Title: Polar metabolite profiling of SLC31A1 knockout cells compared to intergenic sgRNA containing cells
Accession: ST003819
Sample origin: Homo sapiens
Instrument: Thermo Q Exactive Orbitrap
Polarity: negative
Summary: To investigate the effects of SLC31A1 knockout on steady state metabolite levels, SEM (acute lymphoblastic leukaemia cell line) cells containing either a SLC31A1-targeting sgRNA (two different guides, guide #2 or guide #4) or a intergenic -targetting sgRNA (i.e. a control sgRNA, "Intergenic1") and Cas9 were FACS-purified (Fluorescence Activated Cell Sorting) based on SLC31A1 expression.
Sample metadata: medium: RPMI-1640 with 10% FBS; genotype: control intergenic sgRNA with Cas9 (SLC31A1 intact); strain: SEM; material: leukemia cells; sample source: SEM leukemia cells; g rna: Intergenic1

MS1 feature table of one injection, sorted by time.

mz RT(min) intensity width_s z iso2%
461.903 6.65 2.5e5 35 - -
463.073 6.67 2.9e5 16 - -
173.001 6.69 2.5e5 7 - -
395.175 6.71 4.6e5 10 - -
459.905 6.71 4.4e5 35 - -
397.025 6.73 3.2e5 31 - -
270.101 6.74 2.6e5 45 - -
475.002 6.74 2.5e5 16 1 -
127.004 6.76 3.3e5 18 - -
143.108 6.76 3.1e5 87 - -
322.980 6.78 2.6e5 74 - -
293.069 6.80 1.9e5 5 - -
169.008 6.82 4.0e5 150 - -
344.976 6.82 2.4e5 13 - -
359.023 6.82 2.4e5 10 - -
435.095 6.82 2.0e5 8 - -
351.074 6.84 8.4e5 13 - -
206.067 6.84 7.6e5 21 - -
87.009 6.84 5.6e5 17 - -
157.123 6.84 3.6e5 136 - -
288.053 6.84 3.0e5 13 - -
201.026 6.84 2.3e5 10 - -
101.061 6.84 1.8e5 31 - -
369.014 6.86 2.1e6 7 1 -
334.047 6.86 1.9e6 8 - -
327.057 6.86 1.4e6 7 - -
446.990 6.86 7.7e5 7 - -
266.998 6.86 4.5e5 9 - -
403.088 6.86 3.7e5 26 - -
242.067 6.86 3.5e5 11 - -
760.969 6.88 5.9e5 9 - -
782.950 6.88 5.7e5 10 1 -
345.027 6.88 4.9e5 12 - -
659.015 6.88 4.4e5 9 - -
173.003 6.88 3.6e5 15 - -
184.062 6.88 3.5e5 7 - -
307.048 6.88 3.5e5 17 - -
269.078 6.88 2.9e5 6 - -
515.034 6.88 2.5e5 7 - -
212.057 6.88 2.5e5 18 - -
388.089 6.88 2.3e5 13 - -
275.077 6.88 2.1e5 14 - -
350.078 6.88 1.7e5 10 - -
215.056 6.90 1.8e6 8 - -
434.063 6.90 1.2e6 7 - -
117.019 6.90 8.2e5 10 - -
752.977 6.90 7.5e5 8 - -
539.007 6.90 5.6e5 8 - -
245.067 6.90 4.4e5 15 - -
73.029 6.90 4.3e5 25 - -
176.056 6.90 4.1e5 11 - -
134.049 6.90 3.6e5 6 - -
391.088 6.90 3.5e5 13 - -
300.073 6.90 3.5e5 18 - -
197.977 6.90 3.4e5 26 - -
108.003 6.90 3.1e5 10 - -
185.046 6.90 3.0e5 17 - -
224.057 6.90 2.8e5 11 - -
229.959 6.90 2.6e5 10 - -
154.996 6.90 2.1e5 9 - -
415.089 6.90 2.1e5 16 - -
629.042 6.90 2.0e5 6 - -
385.078 6.90 1.6e5 10 - -
313.057 6.92 2.0e6 9 1 -
101.024 6.92 1.9e6 22 - -
273.061 6.92 1.3e6 9 - -
730.992 6.92 1.0e6 7 1 -
290.056 6.92 9.9e5 6 - -
229.035 6.92 9.2e5 16 - -
292.011 6.92 7.3e5 8 - -
228.051 6.92 7.2e5 9 - -
83.014 6.92 6.8e5 16 - -
507.080 6.92 6.8e5 8 - -
234.062 6.92 6.4e5 10 - -
203.056 6.92 6.3e5 9 - -
85.029 6.92 5.0e5 15 - -
257.030 6.92 4.3e5 16 - -
91.249 6.92 4.3e5 9 - -
373.059 6.92 4.3e5 6 - -
389.053 6.92 4.1e5 9 - -
464.073 6.92 4.1e5 9 - -
378.074 6.92 4.0e5 10 - -
123.015 6.92 3.9e5 7 - -
386.972 6.92 3.6e5 8 - -
246.062 6.92 3.2e5 8 - -
126.020 6.92 3.1e5 11 - -
375.057 6.92 3.0e5 14 - -
378.988 6.92 2.8e5 7 - -
359.043 6.92 2.8e5 6 - -
220.083 6.92 2.7e5 7 - -
330.084 6.92 2.7e5 21 - -
330.055 6.92 2.7e5 14 - -
272.077 6.92 2.7e5 28 - -
284.078 6.92 2.6e5 7 - -
260.041 6.92 2.6e5 9 - -
116.035 6.92 2.4e5 32 - -
318.083 6.92 2.2e5 41 - -
255.062 6.92 2.1e5 8 - -
371.062 6.92 2.0e5 45 - -
153.031 6.92 1.9e5 11 - -
248.049 6.92 1.9e5 8 - -
87.009 6.94 2.2e6 15 - -
219.051 6.94 2.1e6 9 1 -
465.069 6.94 1.5e6 10 1 -
391.069 6.94 1.5e6 8 - -
205.035 6.94 1.4e6 25 - -
259.046 6.94 1.3e6 10 - -
379.069 6.94 1.1e6 9 - -
303.072 6.94 1.1e6 13 - -
347.062 6.94 1.0e6 10 1 76
261.042 6.94 1.0e6 7 - -
139.040 6.94 8.4e5 8 - -
271.046 6.94 8.1e5 14 - -
361.078 6.94 7.9e5 14 - -
333.083 6.94 7.7e5 14 - -
221.067 6.94 7.7e5 9 - -
463.090 6.94 7.4e5 9 - -
167.005 6.94 7.4e5 8 - -
122.007 6.94 6.6e5 9 - -
197.031 6.94 6.1e5 8 - -
131.035 6.94 6.1e5 9 - -
364.057 6.94 6.1e5 7 - -
315.072 6.94 5.9e5 10 - -
479.085 6.94 5.1e5 13 - -
232.046 6.94 4.7e5 11 - -
256.046 6.94 4.6e5 13 - -
279.072 6.94 4.2e5 9 - -
276.072 6.94 4.2e5 9 - -
390.073 6.94 4.0e5 7 - -
243.051 6.94 4.0e5 16 - -
368.982 6.94 3.8e5 8 - -
264.072 6.94 3.7e5 10 - -
268.046 6.94 3.4e5 11 - -
449.075 6.94 3.4e5 7 - -
367.052 6.94 3.4e5 6 - -
255.051 6.94 3.4e5 10 - -
216.051 6.94 3.2e5 11 - -
304.068 6.94 3.2e5 20 - -
157.051 6.94 3.2e5 9 - -
233.067 6.94 3.1e5 13 - -
607.096 6.94 2.9e5 7 - -
211.025 6.94 2.9e5 39 - -
285.025 6.94 2.8e5 10 - -
565.087 6.94 2.7e5 9 - -
451.090 6.94 2.6e5 11 - -
240.051 6.94 2.6e5 20 - -
114.020 6.94 2.6e5 11 - -
401.073 6.94 2.6e5 13 - -
283.046 6.94 2.5e5 13 - -
164.035 6.94 2.5e5 10 - -
270.062 6.94 2.5e5 14 - -
332.062 6.94 2.3e5 11 - -
170.046 6.94 2.2e5 35 - -
144.030 6.94 2.2e5 13 - -
493.100 6.94 2.1e5 9 - -
226.036 6.94 2.1e5 11 - -
185.057 6.94 2.0e5 9 - -
302.052 6.94 1.9e5 10 - -
328.068 6.94 1.9e5 16 - -
433.099 6.94 1.8e5 13 - -
345.083 6.94 1.8e5 46 - -
278.060 6.94 1.7e5 13 - -
423.095 6.94 1.7e5 11 - -
321.064 6.96 2.0e6 7 1 -
247.063 6.96 1.8e6 6 - -
171.030 6.96 1.7e6 10 - -
235.046 6.96 1.6e6 14 - -
241.020 6.96 1.2e6 9 - -
150.002 6.96 1.1e6 8 - -
335.079 6.96 7.7e5 7 - -
108.045 6.96 7.2e5 9 - -
155.035 6.96 6.5e5 14 - -
183.030 6.96 6.5e5 17 - -
421.079 6.96 5.6e5 9 - -
214.036 6.96 5.5e5 11 - -
320.068 6.96 5.5e5 7 - -
141.019 6.96 5.2e5 17 - -
168.030 6.96 4.9e5 13 - -
433.079 6.96 4.6e5 11 - -
141.031 6.96 4.5e5 7 - -
305.069 6.96 4.3e5 10 - -
262.057 6.96 3.4e5 10 - -
403.069 6.96 3.3e5 10 - -
246.067 6.96 3.2e5 5 - -
244.046 6.96 3.1e5 10 - -
521.095 6.96 3.1e5 7 - -
286.057 6.96 3.0e5 10 - -
151.040 6.96 2.7e5 25 - -
363.074 6.96 2.5e5 11 - -
332.071 6.96 2.4e5 15 - -
312.073 6.96 2.3e5 15 - -
202.072 6.96 2.3e5 21 - -
199.036 6.96 2.2e5 7 - -
136.040 6.96 2.2e5 21 - -
158.046 6.96 2.1e5 25 - -
348.094 6.96 2.0e5 11 - -
503.084 6.96 2.0e5 9 - -
421.099 6.96 2.0e5 15 - -
225.041 6.96 1.9e5 50 - -
342.083 6.96 1.9e5 14 - -
